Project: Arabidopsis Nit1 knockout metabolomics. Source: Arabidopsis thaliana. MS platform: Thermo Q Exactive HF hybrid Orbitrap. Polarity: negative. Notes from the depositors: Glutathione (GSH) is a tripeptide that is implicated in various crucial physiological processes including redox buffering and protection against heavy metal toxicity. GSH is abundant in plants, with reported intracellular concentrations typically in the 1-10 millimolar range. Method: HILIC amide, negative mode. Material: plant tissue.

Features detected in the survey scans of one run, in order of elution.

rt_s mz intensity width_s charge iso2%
369 610.200 2.4e5 2 1 -
369 124.983 2.4e5 2 - -
370 91.002 1.9e6 2 - -
370 446.116 1.0e6 2 1 11
370 549.086 6.7e5 3 1 -
370 345.109 6.6e5 3 1 -
370 242.015 3.0e5 9 - -
370 500.157 2.9e6 4 1 7
370 495.075 1.3e6 2 1 -
370 236.056 7.2e5 6 1 -
370 85.028 4.5e5 11 - -
370 480.177 2.6e5 3 - -
370 224.005 2.5e5 8 - -
371 133.050 1.4e6 9 - -
371 481.174 1.1e6 4 1 -
371 91.002 2.0e6 2 - -
371 241.899 3.5e5 2 - -
372 89.023 5.4e5 4 - -
372 242.052 3.4e5 7 - -
372 72.992 2.8e5 7 - -
372 471.111 7.7e5 2 - -
372 536.147 6.6e5 2 - -
372 187.861 4.5e5 2 - -
372 132.867 4.3e5 11 - -
372 361.115 4.1e5 2 - -
372 523.148 4.0e5 2 - -
372 214.880 3.8e5 2 - -
372 339.109 2.8e5 3 - -
373 357.119 3.8e6 2 1 -
373 217.035 2.5e6 3 - -
373 418.099 8.7e5 2 - -
373 355.104 5.4e5 5 - -
373 404.087 5.4e5 2 - -
373 436.041 4.6e5 2 - -
373 510.165 3.1e5 2 - -
373 115.919 2.9e5 3 - -
373 311.114 2.7e5 3 - -
373 223.025 1.6e6 4 - -
373 388.083 9.7e5 5 - -
373 193.306 4.7e5 1 - -
373 380.983 3.2e5 7 - -
373 368.066 1.1e6 5 - -
374 197.392 1.5e6 2 - -
374 193.309 1.5e6 3 - -
374 194.793 1.4e6 3 - -
374 338.088 4.4e5 3 - -
374 190.788 1.4e6 3 - -
374 533.145 9.7e5 2 - -
374 93.972 8.5e5 3 - -
374 390.086 7.6e5 2 - -
374 122.975 6.8e5 4 - -
374 80.964 5.3e5 2 - -
374 191.798 5.3e5 3 - -
375 79.955 2.7e6 3 - -
375 388.071 2.6e6 6 1 -
375 97.276 1.4e6 3 - -
375 81.952 6.3e5 3 - -
375 96.519 6.3e5 5 - -
375 97.278 6.2e5 3 - -
375 106.980 5.6e5 2 - -
376 93.972 8.3e5 2 - -
376 190.791 6.7e5 2 - -
376 562.163 3.0e5 3 - -
376 196.338 2.7e5 4 - -
376 432.155 3.7e6 4 1 -
376 293.975 2.1e6 5 1 -
376 194.065 1.9e6 5 - -
376 374.077 1.2e6 7 - -
376 384.061 6.0e5 3 - -
377 535.147 7.3e5 2 - -
377 300.094 6.4e5 4 - -
377 96.521 4.3e5 6 - -
377 730.203 2.9e5 3 - -
377 100.932 1.1e6 8 - -
377 193.307 3.9e5 3 - -
377 144.922 3.2e5 6 - -
378 427.062 1.8e6 5 1 14
378 530.083 7.9e5 3 - -
378 540.140 7.4e5 3 - -
378 365.124 4.5e5 3 - -
378 132.867 4.2e5 4 - -
378 341.077 4.2e5 7 - -
378 262.037 3.9e5 9 - -
378 347.098 3.5e5 2 - -
378 536.150 2.9e5 2 - -
378 278.011 2.8e5 13 - -
378 128.034 3.8e6 20 - -
378 411.088 2.2e6 4 1 11
378 133.050 1.3e6 4 - -
378 506.119 5.8e5 2 - -
378 666.245 5.6e5 2 1 -
378 100.003 2.5e5 3 - -
379 89.023 3.8e5 6 - -
379 473.203 3.0e5 3 - -
379 523.161 2.3e6 3 1 -
379 214.880 6.1e5 9 - -
379 242.052 3.4e5 10 - -
379 166.050 2.7e5 3 - -
380 531.100 1.6e6 8 1 5
380 71.012 3.7e5 4 - -
381 514.157 1.8e6 2 1 -
381 468.151 7.1e5 2 1 -
381 100.932 5.6e5 2 - -
381 111.008 5.4e5 5 - -
381 325.078 4.1e5 16 - -
381 663.209 2.7e6 2 1 9
381 161.045 4.6e5 4 - -
381 531.147 3.5e5 2 1 -
381 241.899 2.9e5 4 - -
382 150.041 5.1e5 2 1 -
382 100.932 6.2e5 6 - -
382 89.023 3.8e5 3 - -
382 179.055 3.6e5 16 1 -
383 139.984 9.0e5 3 - -
383 666.245 4.9e5 3 1 15
383 427.198 3.7e5 3 1 -
383 112.987 4.5e5 8 - -
384 255.019 1.3e6 16 - -
384 129.018 1.1e6 8 - -
384 481.060 5.6e5 2 1 -
384 812.320 3.0e5 3 1 13
384 617.263 6.3e5 3 1 9
384 423.094 1.7e6 5 1 4
385 335.135 5.0e5 3 1 -
386 100.003 3.1e5 8 - -
386 228.037 1.6e6 8 1 -
386 258.062 3.2e5 4 - -
386 185.031 3.0e5 10 - -
387 323.135 2.0e6 2 1 3
387 351.120 1.7e6 2 1 2
387 144.029 1.7e6 3 1 -
387 609.147 1.1e6 3 1 7
387 336.058 9.2e5 3 1 -
387 546.177 8.4e5 2 1 -
387 414.116 7.5e5 3 1 -
387 384.115 6.4e5 2 1 -
387 101.023 5.4e5 8 - -
387 375.203 5.2e5 3 1 -
387 804.205 4.6e5 3 1 15
387 658.240 4.5e5 3 1 10
387 421.208 4.5e5 3 1 -
387 132.867 3.8e5 8 - -
387 223.097 3.7e5 4 1 -
387 89.023 3.4e5 4 - -
387 672.143 3.3e5 6 1 -
387 516.176 3.2e5 2 1 -
387 277.129 2.8e5 3 - -
387 332.063 2.8e5 8 1 -
387 500.157 8.2e5 3 1 5
387 166.017 6.2e5 3 - -
389 161.045 3.5e6 13 1 1
389 236.005 2.6e6 16 - -
389 129.018 1.3e6 5 - -
389 242.015 2.6e5 15 - -
389 353.073 2.5e5 8 - -
389 99.008 1.4e6 5 - -
389 279.027 3.6e5 11 - -
390 101.023 6.2e5 6 - -
390 256.020 4.1e5 16 1 -
390 112.984 3.8e5 9 - -
390 432.101 3.8e5 2 - -
390 264.088 3.3e5 3 1 -
390 252.147 3.1e5 2 - -
391 369.083 2.9e6 3 1 3
391 133.050 1.7e6 16 - -
392 146.965 5.2e5 5 - -
392 404.069 2.6e5 2 - -
392 343.067 3.4e5 2 - -
393 247.072 1.0e6 2 1 -
393 285.062 2.7e6 4 1 -
393 187.860 1.1e6 7 - -
393 189.857 6.4e5 7 - -
393 351.862 2.5e5 2 - -
394 255.822 2.1e6 3 - -
394 257.819 2.0e6 3 - -
394 91.002 1.9e6 18 - -
394 259.816 6.1e5 3 - -
394 193.815 4.0e5 3 - -
394 172.842 2.7e5 2 - -
394 181.837 2.6e5 2 - -
394 179.840 2.4e5 2 - -
394 96.959 1.8e6 2 - -
394 205.839 7.9e5 2 - -
394 572.061 7.3e5 2 - -
394 207.836 6.9e5 2 - -
394 100.003 6.5e5 2 - -
394 132.867 5.0e5 16 - -
394 215.868 2.4e5 2 - -
395 351.120 3.2e6 3 1 -
395 492.305 3.6e5 3 - -
395 125.872 2.7e5 2 - -
395 123.026 9.0e5 3 - -
395 100.932 7.5e5 16 - -
395 245.007 5.4e5 3 - -
395 717.218 5.0e5 2 1 34
395 123.029 4.6e5 3 - -
395 496.098 3.9e5 3 1 -
395 371.099 3.0e5 2 - -
396 369.083 9.2e5 3 1 -
396 92.927 8.8e5 1 - -
396 317.101 6.1e5 2 - -
396 133.013 5.3e5 4 - -
396 548.178 3.6e5 2 - -
396 170.832 3.2e5 3 - -
396 125.023 2.6e5 2 - -
396 447.260 2.5e5 2 - -
396 111.008 3.6e6 6 1 -
396 112.987 2.3e6 5 - -
396 175.024 2.0e6 2 1 -
396 349.187 1.9e6 2 1 -
396 145.013 1.9e6 6 1 -
396 228.037 1.7e6 3 - -
396 210.982 1.7e6 5 1 -
396 71.012 1.5e6 2 - -
396 94.924 1.4e6 2 - -
396 395.192 1.4e6 2 1 -
396 609.147 1.3e6 2 1 -
396 136.891 1.3e6 7 - -
396 427.161 1.2e6 5 1 41
396 273.075 9.7e5 3 - -
396 219.014 8.4e5 4 - -
396 226.012 8.4e5 3 - -
396 185.031 8.4e5 2 - -
396 101.023 7.5e5 9 - -
396 215.033 7.2e5 5 - -
396 226.934 7.1e5 3 - -
396 250.094 7.0e5 3 1 -
396 183.015 7.0e5 2 - -
396 471.151 6.9e5 2 1 -
396 83.013 6.6e5 6 - -
396 158.846 6.3e5 4 - -
396 341.077 5.9e5 3 - -
396 164.839 5.4e5 3 - -
396 562.134 5.4e5 2 - -
396 135.894 5.2e5 4 - -
396 526.157 4.8e5 2 - -
396 252.074 4.3e5 1 - -
396 154.849 4.0e5 5 - -
396 393.177 3.8e5 3 - -
396 100.011 3.8e5 3 - -
396 550.089 3.5e5 3 - -
396 645.123 3.4e5 3 - -
396 149.023 3.4e5 2 - -
396 236.929 3.2e5 2 - -
396 194.905 3.0e5 2 - -
396 325.093 3.0e5 2 - -
396 116.927 2.8e5 4 - -
396 163.839 2.7e5 6 - -
396 159.844 2.7e5 2 - -
396 164.047 2.4e5 2 - -
397 337.104 3.2e6 3 1 -
397 367.094 1.2e6 2 - -
397 147.029 8.0e5 6 - -
397 87.007 7.8e5 5 - -
397 220.028 7.5e5 2 - -
397 163.024 7.4e5 5 - -
397 80.974 6.6e5 2 - -
397 179.038 5.4e5 5 - -
397 156.846 4.0e5 5 - -
397 341.114 3.8e5 5 - -
397 373.081 3.8e5 3 - -
397 174.946 3.6e5 3 - -
397 103.002 3.3e5 3 - -
397 179.107 3.1e5 5 - -
397 115.920 2.9e5 5 - -
397 139.998 2.7e5 3 - -
397 375.069 2.5e5 3 - -
397 70.945 6.8e5 4 - -
398 82.971 3.5e5 4 - -
398 191.034 1.7e6 2 1 -
399 208.934 1.4e6 4 - -
399 96.968 1.1e6 5 - -
399 210.931 8.4e5 2 - -
399 223.097 7.2e5 5 1 -
399 72.942 5.4e5 4 - -
399 731.197 4.3e5 2 1 -
399 389.124 3.9e5 4 - -
399 217.029 3.4e5 5 - -
399 385.042 3.3e5 2 - -
399 92.927 2.7e6 4 - -
399 94.924 2.0e6 3 - -
399 108.901 1.0e6 3 - -
399 182.031 8.6e5 3 - -
399 176.074 6.2e5 3 - -
399 429.154 4.4e5 2 - -
399 96.921 3.9e5 4 - -
399 204.030 3.1e5 2 - -
399 209.989 3.1e5 5 - -
399 212.927 3.0e5 2 - -
399 551.178 2.8e5 2 - -
399 120.011 2.8e5 3 - -
399 129.018 4.1e6 3 - -
399 164.835 3.2e6 3 - -
399 71.013 2.8e6 2 1 -
399 149.045 2.6e6 2 - -
399 224.064 1.5e6 3 1 -
399 85.028 1.4e6 6 1 -
399 214.996 1.3e6 3 1 44
399 259.082 1.0e6 3 - -
399 153.868 9.9e5 5 - -
399 317.101 9.3e5 2 - -
399 775.188 8.8e5 2 - -
399 110.898 7.7e5 3 - -
399 277.123 6.4e5 2 - -
399 233.030 6.2e5 3 - -
399 535.146 6.1e5 2 1 -
399 183.029 6.1e5 2 - -
399 115.002 6.0e5 6 - -
399 109.028 5.7e5 2 - -
399 172.007 5.6e5 2 - -
399 161.008 5.3e5 3 - -
399 239.067 5.2e5 1 - -
399 319.031 4.8e5 3 - -
399 135.029 4.6e5 3 - -
399 252.008 3.9e5 1 - -
399 338.089 3.7e5 2 - -
399 355.104 3.5e5 2 - -
399 329.016 3.2e5 6 - -
399 125.023 3.1e5 2 - -
399 188.092 3.1e5 3 - -
399 165.040 3.0e5 6 - -
399 548.179 2.8e5 1 - -
399 73.028 2.7e5 6 - -
399 84.768 2.6e5 3 - -
399 303.036 2.5e5 5 - -
400 381.060 3.7e6 2 1 31
400 255.822 2.2e6 3 - -
400 257.819 2.1e6 3 - -
400 72.992 1.9e6 3 - -
400 345.083 1.7e6 2 1 -
400 201.802 1.1e6 5 - -
400 408.079 1.1e6 3 1 -
400 155.865 7.5e5 5 - -
400 259.816 7.1e5 5 - -
400 413.058 6.9e5 2 - -
400 124.039 5.1e5 4 - -
400 193.815 4.9e5 5 - -
400 531.100 4.8e5 1 1 -
400 567.121 4.5e5 2 - -
400 341.088 3.9e5 2 - -
400 134.864 3.6e5 21 - -
400 317.124 3.6e5 2 - -
400 108.020 3.5e5 1 - -
400 241.047 3.0e5 5 - -
400 519.100 2.5e5 3 - -
400 477.089 2.3e6 4 - -
400 321.038 1.6e6 3 1 36
400 507.100 9.0e5 2 1 -
400 207.836 8.6e5 3 - -
400 205.839 8.4e5 2 - -
400 231.931 5.2e5 4 - -
400 537.110 4.8e5 2 - -
400 71.265 4.3e5 3 - -
400 154.998 4.1e5 6 - -
400 459.079 3.9e5 3 - -
400 691.174 3.5e5 2 1 -
400 540.140 3.0e5 2 - -
400 447.900 3.0e5 3 - -
400 625.142 2.7e5 2 - -
401 100.003 3.1e6 5 1 -
401 631.153 1.5e6 2 1 7
401 108.021 4.3e5 2 - -
401 181.837 2.7e5 3 - -
401 151.060 2.3e6 4 1 -
401 134.894 2.1e6 3 - -
401 197.066 1.2e6 4 1 -
401 263.117 7.7e5 4 1 35
401 480.119 4.5e5 3 1 -
401 152.011 2.6e5 3 - -
402 571.131 3.4e6 2 1 9
402 287.067 7.3e5 3 1 -
402 478.092 4.5e5 4 - -
402 419.110 3.8e5 4 - -
402 152.001 2.6e5 2 - -
402 133.050 2.0e6 3 1 -
402 348.057 1.9e6 3 1 3
402 72.992 1.4e6 2 - -
402 358.994 4.3e5 2 - -
402 337.104 3.9e5 1 - -
402 108.901 3.2e5 2 - -
402 179.840 2.6e5 3 - -
402 187.860 2.5e5 4 - -
403 254.015 3.6e6 5 1 2
403 158.045 5.5e5 8 - -
403 236.005 5.4e5 3 - -
403 110.898 5.2e5 2 - -
403 128.958 5.2e5 1 - -
403 386.013 3.6e5 2 - -
403 146.965 2.6e5 2 - -
403 135.920 4.5e5 2 - -
403 162.939 3.3e5 2 - -
404 91.002 1.8e6 7 - -
404 219.014 1.2e6 2 - -
404 463.049 7.8e5 2 1 7
404 377.045 3.9e5 2 - -
404 145.949 3.5e5 2 - -
404 326.172 2.9e5 3 1 -
404 170.038 2.7e5 2 - -
404 286.854 2.5e5 2 - -
404 124.990 8.0e5 4 - -
